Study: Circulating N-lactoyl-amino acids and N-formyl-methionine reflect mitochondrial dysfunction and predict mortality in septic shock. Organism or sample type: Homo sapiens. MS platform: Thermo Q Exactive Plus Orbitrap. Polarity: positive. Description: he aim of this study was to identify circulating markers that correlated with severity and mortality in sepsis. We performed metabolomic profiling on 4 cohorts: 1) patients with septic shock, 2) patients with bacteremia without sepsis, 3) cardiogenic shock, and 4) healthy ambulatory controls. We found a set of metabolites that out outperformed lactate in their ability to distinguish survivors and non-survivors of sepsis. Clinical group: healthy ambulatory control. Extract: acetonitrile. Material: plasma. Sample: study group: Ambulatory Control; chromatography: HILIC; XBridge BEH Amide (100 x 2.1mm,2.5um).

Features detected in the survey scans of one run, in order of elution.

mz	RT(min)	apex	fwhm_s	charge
402.146	5.17	7.0e4	11	-
99.044	5.17	6.8e4	9	-
150.058	5.19	5.9e5	9	1
145.049	5.19	5.7e5	9	1
168.096	5.19	4.5e5	11	-
144.065	5.19	4.5e5	11	-
97.028	5.19	3.7e5	8	-
151.070	5.19	3.7e5	8	-
120.081	5.19	3.6e5	11	-
147.076	5.19	3.4e5	17	-
130.050	5.19	3.0e5	15	-
102.045	5.19	2.7e5	7	-
111.055	5.19	2.3e5	20	-
205.097	5.19	2.2e5	14	-
163.060	5.19	2.1e5	9	-
339.038	5.19	2.0e5	11	-
133.059	5.19	1.8e5	8	-
74.060	5.19	1.7e5	44	-
150.086	5.19	1.6e5	8	-
392.166	5.19	1.6e5	7	-
160.060	5.19	1.3e5	9	-
128.107	5.19	1.2e5	37	-
463.157	5.19	1.2e5	6	-
458.202	5.19	1.1e5	5	-
178.071	5.19	1.0e5	11	-
103.050	5.19	9.9e4	14	-
294.100	5.19	9.7e4	5	-
386.146	5.19	9.6e4	8	-
184.133	5.19	9.1e4	6	-
207.066	5.19	9.1e4	14	-
337.142	5.19	8.8e4	13	-
192.069	5.19	8.5e4	8	-
281.030	5.19	8.5e4	8	-
246.144	5.19	8.1e4	5	-
185.103	5.19	7.8e4	7	-
112.076	5.19	6.6e4	19	-
293.098	5.19	6.6e4	6	-
261.011	5.19	6.1e4	8	-
525.121	5.19	5.9e4	8	-
167.089	5.19	5.7e4	6	-
198.862	5.19	5.4e4	7	-
365.105	5.19	5.3e4	9	-
172.071	5.19	5.2e4	24	-
142.050	5.19	4.8e4	6	-
456.186	5.19	4.7e4	5	-
314.147	5.19	4.7e4	20	-
784.582	5.19	4.1e4	12	-
167.093	5.19	3.9e4	11	-
101.061	5.19	3.7e4	5	-
810.598	5.19	3.5e4	8	-
217.107	5.19	3.4e4	20	-
185.092	5.19	3.1e4	16	-
317.056	5.21	6.2e5	19	1
174.112	5.21	5.8e5	7	-
80.049	5.21	5.8e5	27	-
194.117	5.21	4.1e5	41	-
165.058	5.21	1.3e5	5	-
281.164	5.21	1.3e5	5	-
247.059	5.21	1.3e5	9	-
309.105	5.21	1.2e5	6	-
188.092	5.21	1.1e5	12	-
415.132	5.21	1.1e5	8	-
105.068	5.21	1.0e5	5	-
196.082	5.21	1.0e5	8	-
111.092	5.21	9.4e4	25	-
421.151	5.21	9.1e4	8	-
409.112	5.21	8.9e4	9	-
224.095	5.21	7.2e4	20	-
214.130	5.21	7.1e4	5	-
203.071	5.21	6.0e4	11	-
214.118	5.21	5.3e4	8	-
133.097	5.21	5.2e4	16	-
408.179	5.21	4.7e4	11	-
760.581	5.21	4.5e4	12	-
101.035	5.21	4.2e4	16	-
153.066	5.21	4.0e4	17	-
214.089	5.21	3.7e4	20	-
255.101	5.21	3.6e4	10	-
301.118	5.21	3.2e4	7	-
132.065	5.23	5.8e5	7	-
277.089	5.23	4.4e5	5	-
259.005	5.23	1.8e5	5	-
179.048	5.23	1.5e5	5	-
285.116	5.23	1.4e5	5	-
175.119	5.23	1.3e5	23	-
245.149	5.23	1.1e5	17	-
321.081	5.23	1.0e5	6	-
144.982	5.23	8.3e4	38	-
210.073	5.23	6.9e4	7	-
786.599	5.23	5.4e4	17	-
116.107	5.23	5.2e4	18	-
146.980	5.23	5.0e4	17	-
82.053	5.23	4.3e4	10	-
225.207	5.23	4.3e4	19	-
180.102	5.23	4.2e4	16	-
179.043	5.23	4.0e4	7	-
87.046	5.23	4.0e4	11	-
218.139	5.23	3.8e4	9	-
206.122	5.23	3.4e4	11	-
129.102	5.23	2.9e4	16	-
263.074	5.25	7.4e5	7	1
343.063	5.25	7.3e5	5	1
142.086	5.25	6.9e5	7	1
156.077	5.25	3.5e5	18	-
413.141	5.25	2.2e5	5	-
229.088	5.25	2.1e5	5	-
191.103	5.25	2.1e5	6	-
313.046	5.25	1.6e5	11	-
208.089	5.25	1.3e5	12	-
349.151	5.25	1.2e5	5	-
147.113	5.25	1.1e5	18	-
382.090	5.25	1.1e5	4	-
283.140	5.25	1.0e5	6	-
291.107	5.25	1.0e5	4	-
164.092	5.25	9.1e4	8	-
507.066	5.25	8.4e4	8	-
306.030	5.25	7.3e4	8	-
289.089	5.25	6.8e4	5	-
112.050	5.25	6.5e4	14	-
386.124	5.25	6.4e4	22	-
152.071	5.25	5.9e4	18	-
117.077	5.25	5.5e4	7	-
254.100	5.25	5.3e4	5	-
289.071	5.25	5.2e4	10	-
244.092	5.25	4.8e4	6	-
82.065	5.25	4.7e4	9	-
136.037	5.25	3.6e4	7	-
261.076	5.25	3.4e4	8	-
127.050	5.27	4.9e5	7	-
245.083	5.27	4.1e5	6	-
157.097	5.27	2.9e5	7	-
190.107	5.27	2.1e5	10	-
307.138	5.27	1.7e5	5	-
146.092	5.27	1.7e5	7	-
318.095	5.27	1.6e5	5	-
249.085	5.27	1.2e5	6	-
198.124	5.27	1.0e5	4	-
161.038	5.27	8.3e4	6	-
189.123	5.27	7.9e4	6	-
208.118	5.27	5.8e4	5	-
208.064	5.27	5.4e4	6	-
202.101	5.27	5.3e4	12	-
89.071	5.27	5.1e4	19	-
206.028	5.27	4.1e4	5	-
527.074	5.27	4.0e4	5	-
228.232	5.27	2.8e4	11	-
88.076	5.29	5.9e5	39	-
191.017	5.29	5.2e5	5	-
114.066	5.29	4.3e5	15	-
205.118	5.29	4.2e5	7	-
396.108	5.29	4.1e5	5	-
285.156	5.29	3.6e5	6	-
307.026	5.29	2.7e5	11	-
334.139	5.29	2.5e5	6	-
262.128	5.29	2.4e5	5	-
215.139	5.29	2.1e5	20	-
110.071	5.29	1.5e5	16	-
85.040	5.29	1.5e5	115	-
268.148	5.29	1.4e5	5	-
337.064	5.29	1.4e5	5	-
359.046	5.29	1.4e5	6	-
210.062	5.29	1.4e5	5	-
213.123	5.29	1.2e5	6	-
194.102	5.29	1.0e5	13	-
267.120	5.29	8.1e4	6	-
221.113	5.29	7.7e4	12	-
227.102	5.29	6.3e4	12	-
136.062	5.29	6.1e4	19	-
232.044	5.29	6.0e4	5	-
182.092	5.29	6.0e4	18	-
257.149	5.29	5.8e4	7	-
172.097	5.29	5.4e4	16	-
192.102	5.29	5.3e4	11	-
159.113	5.29	5.2e4	19	-
227.139	5.29	5.1e4	6	-
234.133	5.29	4.5e4	6	-
145.061	5.29	4.5e4	14	-
74.024	5.29	4.1e4	5	-
270.095	5.29	4.0e4	5	-
360.128	5.29	3.9e4	6	-
212.092	5.29	3.7e4	6	-
122.071	5.29	3.1e4	9	-
348.077	5.29	2.9e4	6	-
329.005	5.29	2.6e4	10	-
233.063	5.31	3.7e5	7	-
417.198	5.31	3.2e5	6	-
102.055	5.31	1.6e5	27	-
170.092	5.31	1.2e5	13	-
349.073	5.31	1.0e5	8	-
355.093	5.31	6.9e4	7	-
346.222	5.31	5.2e4	5	-
255.145	5.31	5.1e4	5	-
226.107	5.31	3.8e4	9	-
113.107	5.31	2.9e4	16	-
115.123	5.31	2.7e4	9	-
381.027	5.33	3.5e5	7	-
195.038	5.33	2.2e5	5	-
549.056	5.33	1.1e5	7	-
363.072	5.33	1.0e5	5	-
131.118	5.35	6.8e5	9	1
